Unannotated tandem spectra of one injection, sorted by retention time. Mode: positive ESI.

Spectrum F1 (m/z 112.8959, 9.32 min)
{59.897,39;70.065,86;81.057,42;96.081,100}

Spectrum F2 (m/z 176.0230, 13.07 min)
{58.991,5;77.879,6;98.975,12;102.934,6;118.086,100;168.216,6}

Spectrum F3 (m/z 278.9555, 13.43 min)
{51.072,5;90.926,5;91.995,5;149.023,100;202.077,5;221.106,5;234.978,5;269.744,5}

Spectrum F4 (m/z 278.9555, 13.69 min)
{51.971,5;102.031,6;112.078,8;144.928,7;149.023,100}

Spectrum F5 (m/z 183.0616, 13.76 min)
{82.998,16;101.008,59;118.035,10;119.019,100;137.029,17;137.879,7;142.035,83;160.045,51;166.137,8;178.056,8}

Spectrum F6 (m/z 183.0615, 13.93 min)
{100.971,7;101.008,42;118.035,11;119.019,100;119.085,5;124.024,7;137.029,10;138.829,5;142.035,70;160.045,33}

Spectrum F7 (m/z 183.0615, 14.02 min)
{82.998,9;100.971,7;101.008,32;118.035,7;118.982,7;119.019,100;124.024,7;137.029,13;142.035,73;160.045,36}

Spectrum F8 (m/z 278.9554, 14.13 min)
{56.963,5;111.109,5;142.882,5;149.023,100;251.251,5}

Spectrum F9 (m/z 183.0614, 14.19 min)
{82.998,8;100.971,8;101.008,44;118.982,9;118.990,8;119.019,100;124.024,15;137.029,11;142.035,86;160.045,50}

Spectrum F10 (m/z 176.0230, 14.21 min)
{55.972,7;93.052,6;98.975,23;116.986,20;118.086,100;134.996,8}

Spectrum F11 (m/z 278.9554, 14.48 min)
{98.975,5;102.885,5;105.953,7;124.067,6;137.170,6;149.023,100;219.199,6;262.782,5}

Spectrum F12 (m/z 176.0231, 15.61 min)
{59.080,5;83.932,7;98.975,65;116.986,37;118.086,100;134.996,14}

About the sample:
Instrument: Thermo Fusion
Sample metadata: material: metabolite standards; method: positive ion mode; run type: standard
Title: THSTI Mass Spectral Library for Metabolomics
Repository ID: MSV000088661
